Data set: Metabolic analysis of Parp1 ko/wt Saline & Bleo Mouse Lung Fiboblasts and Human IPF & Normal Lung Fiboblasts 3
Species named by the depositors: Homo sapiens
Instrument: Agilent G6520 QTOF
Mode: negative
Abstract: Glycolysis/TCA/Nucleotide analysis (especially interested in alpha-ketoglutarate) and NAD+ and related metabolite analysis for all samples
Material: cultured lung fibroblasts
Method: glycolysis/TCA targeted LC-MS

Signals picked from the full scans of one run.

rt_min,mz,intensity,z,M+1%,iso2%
17.88,261.056,1.0e3,-,-,-
17.88,249.033,1.0e3,-,-,-
17.88,292.886,5.4e2,-,-,-
17.90,281.245,6.0e2,-,-,-
17.90,433.295,5.6e2,-,-,-
17.92,392.946,6.3e2,-,-,-
17.93,558.058,1.1e3,-,-,-
17.95,176.046,7.1e2,-,-,-
17.95,227.202,6.0e2,-,-,-
17.95,241.217,4.9e2,-,-,-
17.97,241.215,6.5e2,-,-,-
17.97,294.884,6.3e2,-,-,-
17.97,306.995,5.8e2,-,-,-
17.98,435.084,4.9e2,-,-,-
18.00,856.979,9.7e2,-,-,-
18.00,372.857,5.1e2,-,-,-
18.02,265.040,9.2e2,-,-,-
18.02,249.029,9.1e2,-,-,-
18.02,129.091,7.5e2,-,-,-
18.02,390.867,6.3e2,-,-,-
18.02,984.218,4.6e2,-,-,-
18.03,909.055,5.6e2,-,-,-
18.05,336.897,1.1e3,-,-,-
18.05,288.943,9.2e2,-,-,-
18.05,272.881,8.5e2,-,-,-
18.05,1080.015,5.2e2,-,-,-
18.07,709.940,7.9e2,-,-,-
18.07,257.923,7.3e2,-,-,-
18.07,314.899,6.1e2,-,-,-
18.07,982.480,5.4e2,-,-,-
18.07,291.027,5.3e2,-,-,-
18.07,260.023,5.1e2,-,-,-
18.07,130.087,4.9e2,-,-,-
18.08,116.968,8.7e2,-,-,-
18.08,338.890,4.8e2,-,-,-
18.10,364.891,5.8e2,-,-,-
18.12,487.292,9.1e2,-,-,-
18.12,176.981,8.1e2,-,-,-
18.12,78.959,5.0e2,-,-,-
18.15,235.179,5.8e2,-,-,-
18.15,693.971,5.1e2,-,-,-
18.17,391.570,5.9e2,-,-,-
18.18,193.053,7.2e2,-,-,-
18.20,285.102,7.2e2,-,-,-
18.20,1007.993,6.5e2,-,-,-
18.20,214.919,4.8e2,-,-,-
18.22,332.912,5.5e2,-,-,-
18.22,310.900,5.2e2,-,-,-
18.23,173.956,1.1e3,-,-,-
18.23,281.246,6.2e2,-,-,-
18.25,233.924,1.1e3,-,-,-
18.25,150.933,5.4e2,-,-,-
18.27,119.135,1.0e3,-,-,-
18.27,152.935,7.8e2,-,-,-
18.27,156.943,6.2e2,-,-,-
18.27,313.906,4.8e2,-,-,-
18.28,235.181,5.7e2,-,-,-
18.28,257.818,4.8e2,-,-,-
18.30,1063.020,7.6e2,-,-,-
18.32,284.268,8.5e2,-,-,-
18.32,364.886,6.7e2,-,-,-
18.32,208.070,6.0e2,-,-,-
18.35,177.896,7.7e2,-,-,-
18.35,257.923,5.1e2,-,-,-
18.37,171.101,7.7e2,-,-,-
18.37,396.862,5.2e2,-,-,-
18.38,487.286,8.8e2,-,-,-
18.38,132.900,7.4e2,-,-,-
18.38,255.818,6.2e2,-,-,-
18.40,176.981,1.1e3,-,-,-
18.40,261.060,9.3e2,-,-,-
18.40,428.837,5.3e2,-,-,-
18.40,156.939,4.9e2,-,-,-
18.42,223.017,5.1e2,-,-,-
18.43,969.000,4.7e2,-,-,-
18.45,249.033,8.2e2,-,-,-
18.45,137.892,6.2e2,-,-,-
18.46,115.076,8.8e2,-,-,-
18.46,159.891,8.3e2,-,-,-
18.46,489.283,5.3e2,-,-,-
18.48,352.857,5.9e2,-,-,-
18.48,882.021,5.6e2,-,-,-
18.50,176.042,8.8e2,-,-,-
18.50,156.949,5.3e2,-,-,-
18.50,208.074,4.8e2,-,-,-
18.51,152.939,4.6e2,-,-,-
18.53,982.567,4.8e2,-,-,-
18.55,330.914,8.7e2,-,-,-
18.55,270.890,5.5e2,-,-,-
18.56,994.021,4.6e2,-,-,-
18.58,199.170,4.7e2,-,-,-
18.60,261.064,9.8e2,-,-,-
18.60,384.963,9.2e2,-,-,-
18.60,443.987,6.3e2,-,-,-
18.60,433.295,5.4e2,-,-,-
18.60,665.120,4.7e2,-,-,-
18.61,461.975,1.1e3,-,-,-
18.61,211.000,7.2e2,-,-,-
18.61,129.093,6.6e2,-,-,-
18.61,460.021,5.7e2,-,-,-
18.63,595.979,1.1e3,-,-,-
18.63,176.984,6.7e2,-,-,-
18.65,227.200,8.4e2,-,-,-
18.65,171.136,8.1e2,-,-,-
18.65,365.050,7.8e2,-,-,-
18.65,384.969,7.6e2,-,-,-
18.65,171.103,6.8e2,-,-,-
18.65,235.179,5.9e2,-,-,-
18.65,1110.148,4.6e2,-,-,-
18.66,385.030,1.0e3,-,-,-
18.66,176.047,6.7e2,-,-,-
18.66,983.371,5.4e2,-,-,-
18.68,314.959,7.8e2,-,-,-
18.68,1088.161,6.8e2,-,-,-
18.68,176.981,6.5e2,-,-,-
18.68,805.045,5.2e2,-,-,-
18.68,622.077,5.2e2,-,-,-
18.68,909.057,5.1e2,-,-,-
18.68,728.991,4.7e2,-,-,-
18.70,748.089,1.2e3,-,-,-
18.70,236.986,1.1e3,-,-,-
18.70,150.041,8.3e2,-,-,-
18.71,1177.234,5.2e2,-,-,-
18.71,306.990,4.6e2,-,-,-
18.73,116.961,8.8e2,-,-,-
18.73,136.932,7.9e2,-,-,-
18.73,785.144,7.1e2,-,-,-
18.73,115.003,6.0e2,-,-,-
18.73,208.067,5.8e2,-,-,-
18.73,481.995,5.4e2,-,-,-
18.75,155.943,5.1e2,-,-,-
18.76,274.882,5.9e2,-,-,-
18.78,261.058,9.6e2,-,-,-
18.78,603.957,5.7e2,-,-,-
18.81,176.044,7.1e2,-,-,-
18.81,171.103,6.5e2,-,-,-
18.83,174.956,1.2e3,-,-,-
18.83,171.137,8.5e2,-,-,-
18.83,433.291,6.5e2,-,-,-
18.83,332.915,5.5e2,-,-,-
18.85,176.982,7.1e2,-,-,-
18.85,968.990,4.6e2,-,-,-
18.86,223.019,5.3e2,-,-,-
18.88,193.051,7.6e2,-,-,-
18.88,214.913,5.2e2,-,-,-
18.90,635.360,4.9e2,-,-,-
18.91,249.032,9.3e2,-,-,-
18.91,440.021,7.2e2,-,-,-
18.91,299.077,5.9e2,-,-,-
18.91,335.904,5.0e2,-,-,-
18.93,227.201,6.8e2,-,-,-
18.93,364.886,6.6e2,-,-,-
18.93,311.910,5.2e2,-,-,-
18.95,233.923,1.0e3,-,-,-
18.95,314.904,7.9e2,-,-,-
18.95,257.923,6.1e2,-,-,-
18.95,489.281,5.0e2,-,-,-
18.96,171.101,9.9e2,-,-,-
18.96,292.888,6.8e2,-,-,-
18.96,284.269,6.4e2,-,-,-
18.96,174.985,6.0e2,-,-,-
18.96,1080.015,5.4e2,-,-,-
18.96,489.286,5.3e2,-,-,-
18.96,596.006,5.2e2,-,-,-
18.98,209.932,8.9e2,-,-,-
18.98,396.866,7.0e2,-,-,-
18.98,155.946,5.9e2,-,-,-
19.00,116.964,8.9e2,-,-,-
19.00,193.054,5.4e2,-,-,-
19.00,474.840,4.9e2,-,-,-
19.00,156.947,4.6e2,-,-,-
19.01,256.237,1.0e3,-,-,-
19.01,487.286,9.6e2,-,-,-
19.01,595.005,9.3e2,-,-,-
19.01,299.082,7.8e2,-,-,-
19.01,255.092,7.3e2,-,-,-
19.01,299.004,6.2e2,-,-,-
19.01,310.901,6.0e2,-,-,-
19.01,796.020,5.3e2,-,-,-
19.03,234.918,9.4e2,-,-,-
19.04,289.031,9.0e2,-,-,-
19.04,354.956,8.9e2,-,-,-
19.04,129.089,5.6e2,-,-,-
19.06,241.215,6.4e2,-,-,-
19.08,534.944,6.0e2,-,-,-
19.08,1080.013,5.9e2,-,-,-
19.08,440.025,5.2e2,-,-,-
19.09,196.906,6.3e2,-,-,-
19.09,508.949,5.9e2,-,-,-
19.09,433.300,5.0e2,-,-,-
19.09,292.889,4.9e2,-,-,-
19.09,400.970,4.8e2,-,-,-
19.11,150.935,4.9e2,-,-,-
19.11,1034.989,4.6e2,-,-,-
19.13,638.071,1.1e3,1,26,-
19.13,505.033,4.7e2,-,-,-
19.14,195.047,9.7e2,-,-,-
19.14,285.100,8.1e2,-,-,-
19.14,312.971,7.9e2,-,-,-
19.14,241.217,5.8e2,-,-,-
19.16,371.972,1.1e3,-,-,-
19.16,354.961,9.8e2,-,-,-
19.16,299.003,9.2e2,-,-,-
19.16,356.955,5.3e2,-,-,-
19.16,359.976,4.8e2,-,-,-
19.18,198.999,1.2e3,-,-,-
19.18,377.991,1.1e3,-,-,-
19.18,333.019,7.1e2,-,-,-
19.18,380.994,5.8e2,-,-,-
19.19,300.015,1.1e3,-,-,-
19.19,373.970,9.8e2,-,-,-
19.19,199.039,9.2e2,-,-,-
19.19,475.025,6.6e2,-,-,-
19.19,882.014,5.0e2,-,-,-
19.21,417.095,9.9e2,-,-,-
19.21,199.001,9.4e2,-,-,-
19.21,786.148,5.7e2,-,-,-
19.21,693.969,5.3e2,-,-,-
19.23,521.031,5.3e2,-,-,-
19.26,196.036,1.1e3,-,-,-
19.26,229.012,1.1e3,-,-,-
19.26,391.568,8.6e2,-,-,-
19.26,467.038,8.3e2,-,-,-
19.26,115.076,8.1e2,-,-,-
19.26,173.959,7.4e2,-,-,-
19.26,579.030,4.6e2,-,-,-
19.28,489.024,7.3e2,-,-,-
19.29,333.022,6.6e2,-,-,-
19.29,491.018,6.2e2,-,-,-
19.31,116.966,8.3e2,-,-,-
19.31,431.108,5.2e2,-,-,-
19.33,179.028,8.8e2,-,-,-
19.33,281.248,5.3e2,-,-,-
19.34,247.042,7.6e2,-,-,-
19.34,197.165,7.2e2,-,-,-
19.34,171.136,6.9e2,-,-,-
19.34,198.043,4.9e2,-,-,-
19.36,256.234,1.0e3,-,-,-
19.36,408.009,6.7e2,-,-,-
19.36,316.978,4.9e2,-,-,-
19.36,89.041,4.7e2,-,-,-
19.38,405.025,8.4e2,-,-,-
19.38,112.011,7.8e2,-,-,-
19.38,540.050,6.1e2,-,-,-
19.38,433.292,6.1e2,-,-,-
19.38,272.954,5.8e2,-,-,-
19.38,290.965,5.3e2,-,-,-
19.38,746.079,4.8e2,-,-,-
19.39,391.572,9.6e2,-,-,-
19.39,425.092,8.8e2,-,-,-
19.39,822.008,8.2e2,-,-,-
19.39,781.025,5.4e2,-,-,-
19.41,748.069,4.6e2,-,-,-
19.41,152.937,4.6e2,-,-,-
19.43,641.999,1.2e3,-,-,-
19.43,426.022,6.9e2,-,-,-
19.43,972.047,5.5e2,-,-,-
19.44,393.039,8.8e2,-,-,-
19.44,820.041,7.9e2,1,44,-
19.44,978.990,6.5e2,-,-,-
19.44,728.995,6.4e2,-,-,-
19.44,121.033,6.1e2,-,-,-
19.46,802.030,7.7e2,-,-,-
19.46,1105.124,7.3e2,-,-,-
19.48,116.968,7.3e2,-,-,-
19.48,143.109,6.6e2,-,-,-
19.48,383.028,4.8e2,-,-,-
19.49,398.992,9.7e2,-,-,-
19.51,284.267,7.6e2,-,-,-
19.53,462.979,9.7e2,-,-,-
19.53,479.061,5.9e2,-,-,-
19.53,261.061,5.3e2,-,-,-
19.54,952.019,9.9e2,-,-,-
19.54,981.669,6.9e2,-,-,-
19.54,1005.002,5.2e2,-,-,-
19.56,285.097,7.6e2,-,-,-
19.56,994.033,5.1e2,-,-,-
19.58,136.890,6.4e2,-,-,-
19.59,264.936,5.5e2,-,-,-
19.59,156.943,4.8e2,-,-,-
19.59,693.968,4.6e2,-,-,-
19.61,1136.032,1.1e3,1,35,38
19.61,994.017,6.1e2,-,-,-
19.62,383.032,8.0e2,-,-,-
19.62,176.044,5.8e2,-,-,-
19.64,227.943,1.2e3,-,-,-
19.64,600.934,7.4e2,-,-,-
19.64,558.064,5.4e2,-,-,-
19.64,299.001,5.1e2,-,-,-
19.64,241.215,4.8e2,-,-,-
19.66,256.236,1.1e3,-,-,-
19.66,247.039,7.5e2,-,-,-
19.66,150.932,5.9e2,-,-,-
19.66,693.977,5.4e2,-,-,-
19.67,594.919,6.0e2,-,-,-
19.67,261.061,5.3e2,-,-,-
19.67,882.015,4.9e2,-,-,-
19.69,482.990,5.1e2,-,-,-
19.71,414.942,9.2e2,-,-,-
19.72,314.954,8.6e2,-,-,-
19.72,282.952,8.4e2,-,-,-
19.72,414.996,7.3e2,-,-,-
19.72,305.026,4.8e2,-,-,-
19.74,287.961,1.0e3,-,-,-
19.74,242.943,7.6e2,-,-,-
19.74,1080.012,6.2e2,-,-,-
19.74,299.006,5.8e2,-,-,-
19.74,207.971,5.6e2,-,-,-
19.74,133.011,5.5e2,-,-,-
19.74,602.900,5.4e2,-,-,-
19.74,438.932,4.6e2,-,-,-
19.76,548.040,7.3e2,-,-,-
19.76,1007.998,6.8e2,-,-,-
19.77,444.914,9.5e2,-,-,-
19.77,196.975,9.4e2,-,-,-
19.77,229.010,7.9e2,-,-,-
19.79,365.935,8.2e2,-,-,-
19.79,418.918,5.8e2,-,-,-
19.81,296.945,9.0e2,-,-,-
19.82,116.025,8.3e2,-,-,-
19.82,301.013,7.7e2,-,-,-
19.82,514.857,5.4e2,-,-,-
19.84,293.994,7.1e2,-,-,-
19.84,382.916,6.6e2,-,-,-
19.84,178.885,6.0e2,-,-,-
19.86,178.883,8.5e2,-,-,-
19.86,330.914,7.4e2,-,-,-
19.86,261.057,5.5e2,-,-,-
19.87,266.903,8.5e2,-,-,-
19.87,116.965,7.2e2,-,-,-
19.89,259.018,6.1e2,-,-,-
19.89,437.878,5.4e2,-,-,-
19.89,150.934,5.0e2,-,-,-
19.91,374.948,9.2e2,-,-,-
19.91,358.997,7.4e2,-,-,-
19.91,324.929,6.4e2,-,-,-
19.92,336.958,1.0e3,-,-,-
19.92,755.986,8.8e2,-,-,-
19.92,241.219,5.9e2,-,-,-
19.92,757.977,4.7e2,-,-,-
19.94,426.901,7.8e2,-,-,-
19.94,138.928,7.4e2,-,-,-
19.96,115.076,8.7e2,-,-,-
19.96,312.907,8.5e2,-,-,-
19.96,227.201,7.5e2,-,-,-
19.96,152.934,4.8e2,-,-,-
19.97,396.919,9.4e2,-,-,-
19.97,978.976,8.7e2,-,-,-
19.97,288.900,8.5e2,-,-,-
19.99,188.957,1.1e3,-,-,-
19.99,176.044,7.7e2,-,-,-
19.99,176.983,6.9e2,-,-,-
19.99,138.981,6.6e2,-,-,-
19.99,149.964,5.2e2,-,-,-
19.99,511.008,4.8e2,-,-,-
20.01,348.922,9.6e2,-,-,-
20.01,158.929,9.2e2,-,-,-
20.01,361.033,6.9e2,-,-,-
20.01,525.022,4.8e2,-,-,-
20.01,1034.987,4.8e2,-,-,-
20.02,278.935,1.1e3,-,-,-
20.02,984.007,9.9e2,-,-,-
20.02,361.037,8.3e2,-,-,-
20.02,348.927,7.4e2,-,-,-
20.02,958.235,7.1e2,-,-,-
20.02,356.938,6.9e2,-,-,-
20.02,111.007,4.7e2,-,-,-
20.04,336.897,1.1e3,-,-,-
20.04,171.139,7.2e2,-,-,-
20.04,208.073,5.2e2,-,-,-
20.06,433.296,5.5e2,-,-,-
20.06,375.045,5.3e2,-,-,-
20.09,138.923,9.2e2,-,-,-
20.09,228.942,8.7e2,-,-,-
20.09,454.890,7.0e2,-,-,-
20.09,193.053,6.4e2,-,-,-
20.11,615.983,9.1e2,-,-,-
20.11,235.180,5.9e2,-,-,-
20.12,285.097,9.2e2,-,-,-
20.12,876.995,7.3e2,-,-,-
20.12,633.990,5.5e2,-,-,-
20.12,378.985,5.0e2,-,-,-
20.14,201.026,5.2e2,-,-,-
20.16,1007.989,7.5e2,-,-,-
20.16,301.009,5.8e2,-,-,-
20.16,897.017,5.4e2,-,-,-
20.16,709.934,5.4e2,-,-,-
20.19,463.976,9.1e2,-,-,-
20.19,877.011,7.8e2,-,-,-
20.19,382.895,6.6e2,-,-,-
20.21,134.047,6.2e2,-,-,-
20.21,186.974,4.7e2,-,-,-
20.22,408.008,9.6e2,-,-,-
20.22,529.991,9.1e2,-,-,-
20.22,607.977,6.7e2,-,-,-
20.22,450.003,6.3e2,-,-,-
20.24,154.994,8.2e2,-,-,-
20.24,429.030,7.8e2,-,-,-
20.24,444.912,7.3e2,-,-,-
20.24,176.981,6.2e2,-,-,-
